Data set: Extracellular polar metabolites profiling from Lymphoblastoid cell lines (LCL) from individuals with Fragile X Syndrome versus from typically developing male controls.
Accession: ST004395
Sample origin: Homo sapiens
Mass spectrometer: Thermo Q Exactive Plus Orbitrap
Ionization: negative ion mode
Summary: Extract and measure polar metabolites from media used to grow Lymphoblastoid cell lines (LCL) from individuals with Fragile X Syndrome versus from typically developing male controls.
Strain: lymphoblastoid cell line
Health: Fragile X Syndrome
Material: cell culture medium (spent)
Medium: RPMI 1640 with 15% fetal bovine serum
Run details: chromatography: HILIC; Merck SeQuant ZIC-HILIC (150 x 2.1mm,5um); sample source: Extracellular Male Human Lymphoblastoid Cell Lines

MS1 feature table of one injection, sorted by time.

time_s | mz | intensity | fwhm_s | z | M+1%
335 | 159.030 | 1.6e5 | 7 | - | -
335 | 178.061 | 1.4e5 | 7 | - | -
335 | 185.046 | 1.4e5 | 6 | - | -
335 | 177.041 | 1.3e5 | 9 | - | -
335 | 188.093 | 1.1e5 | 10 | - | -
335 | 232.084 | 1.1e5 | 13 | - | -
335 | 171.102 | 9.7e4 | 10 | - | -
335 | 254.105 | 8.7e4 | 7 | - | -
335 | 234.099 | 7.3e4 | 4 | - | -
335 | 617.099 | 7.3e4 | 10 | - | -
335 | 320.137 | 7.0e4 | 4 | - | -
335 | 226.110 | 6.9e4 | 9 | - | -
335 | 235.074 | 6.6e4 | 9 | - | -
335 | 280.132 | 6.6e4 | 4 | - | -
335 | 293.116 | 5.5e4 | 4 | - | -
335 | 285.111 | 5.2e4 | 11 | - | -
335 | 343.096 | 4.8e4 | 7 | 2 | 27
335 | 316.890 | 4.5e4 | 11 | - | -
335 | 258.111 | 4.1e4 | 4 | - | -
335 | 242.087 | 4.1e4 | 3 | - | -
335 | 322.116 | 4.1e4 | 4 | - | -
337 | 195.905 | 1.3e5 | 14 | - | -
337 | 245.945 | 8.3e4 | 17 | - | -
337 | 509.648 | 8.1e4 | 4 | - | -
337 | 283.131 | 6.8e4 | 4 | - | -
337 | 239.872 | 6.7e4 | 4 | - | -
337 | 321.122 | 6.4e4 | 4 | - | -
337 | 283.058 | 6.1e4 | 7 | - | -
337 | 295.131 | 5.9e4 | 4 | - | -
337 | 294.147 | 5.7e4 | 4 | - | -
337 | 281.065 | 5.6e4 | 18 | - | -
337 | 262.085 | 5.1e4 | 6 | - | -
337 | 308.127 | 5.8e4 | 7 | - | -
338 | 212.074 | 2.7e5 | 119 | - | -
338 | 181.954 | 1.5e5 | 9 | - | -
338 | 176.071 | 1.2e5 | 14 | - | -
338 | 201.965 | 1.1e5 | 6 | - | -
338 | 431.088 | 8.5e4 | 21 | 1 | 15
338 | 327.180 | 6.8e4 | 16 | - | -
338 | 252.089 | 6.0e4 | 4 | - | -
338 | 221.068 | 5.9e4 | 7 | - | -
338 | 280.057 | 5.1e4 | 4 | - | -
339 | 265.148 | 1.6e5 | 11 | - | -
339 | 319.598 | 1.1e5 | 14 | - | -
339 | 227.951 | 4.3e4 | 16 | - | -
340 | 152.045 | 3.3e5 | 4 | - | -
340 | 174.077 | 2.6e5 | 27 | - | -
340 | 111.055 | 2.3e5 | 6 | - | -
340 | 119.034 | 2.2e5 | 10 | - | -
340 | 183.970 | 2.0e5 | 11 | - | -
340 | 131.041 | 1.8e5 | 13 | - | -
340 | 408.090 | 1.7e5 | 14 | - | -
340 | 226.830 | 1.5e5 | 13 | - | -
340 | 223.073 | 1.4e5 | 13 | - | -
340 | 251.105 | 1.3e5 | 7 | - | -
340 | 227.105 | 1.3e5 | 10 | - | -
340 | 267.953 | 1.2e5 | 7 | - | -
340 | 312.998 | 1.2e5 | 13 | - | -
340 | 559.114 | 1.2e5 | 14 | - | -
340 | 246.100 | 1.1e5 | 9 | - | -
340 | 310.142 | 9.1e4 | 4 | - | -
340 | 238.084 | 8.9e4 | 11 | - | -
340 | 278.116 | 8.7e4 | 9 | - | -
340 | 240.100 | 8.1e4 | 9 | - | -
340 | 340.001 | 8.0e4 | 4 | - | -
340 | 231.099 | 7.7e4 | 4 | - | -
340 | 271.095 | 7.5e4 | 4 | - | -
340 | 265.094 | 7.4e4 | 4 | - | -
340 | 224.057 | 7.0e4 | 4 | - | -
340 | 228.100 | 7.0e4 | 3 | - | -
340 | 314.993 | 6.0e4 | 11 | - | -
340 | 318.121 | 5.7e4 | 4 | - | -
341 | 430.084 | 4.1e5 | 20 | - | -
341 | 317.045 | 3.0e5 | 13 | 1 | 31
341 | 155.009 | 2.0e5 | 11 | - | -
341 | 581.110 | 1.9e5 | 18 | 1 | 19
341 | 84.044 | 1.7e5 | 13 | - | -
341 | 295.034 | 1.5e5 | 12 | 1 | 6
341 | 312.172 | 1.3e5 | 12 | - | -
341 | 227.948 | 9.1e4 | 14 | - | -
341 | 238.109 | 8.8e4 | 4 | - | -
341 | 468.069 | 7.6e4 | 7 | - | -
341 | 221.154 | 7.4e4 | 4 | - | -
341 | 230.986 | 6.8e4 | 7 | - | -
341 | 320.100 | 6.7e4 | 4 | - | -
341 | 442.040 | 6.7e4 | 10 | 1 | 23
341 | 288.111 | 6.4e4 | 4 | - | -
341 | 272.118 | 6.1e4 | 4 | - | -
341 | 280.063 | 3.3e5 | 19 | - | -
341 | 409.092 | 4.4e4 | 16 | - | -
342 | 105.988 | 1.2e5 | 13 | - | -
342 | 244.120 | 7.6e4 | 4 | - | -
342 | 231.088 | 7.4e4 | 6 | - | -
342 | 446.058 | 7.2e4 | 10 | - | -
344 | 315.050 | 3.3e5 | 13 | 1 | 8
344 | 160.051 | 3.3e5 | 8 | - | -
344 | 143.107 | 3.1e5 | 126 | - | -
344 | 97.058 | 2.3e5 | 7 | - | -
344 | 115.075 | 2.3e5 | 126 | - | -
344 | 158.035 | 2.2e5 | 8 | - | -
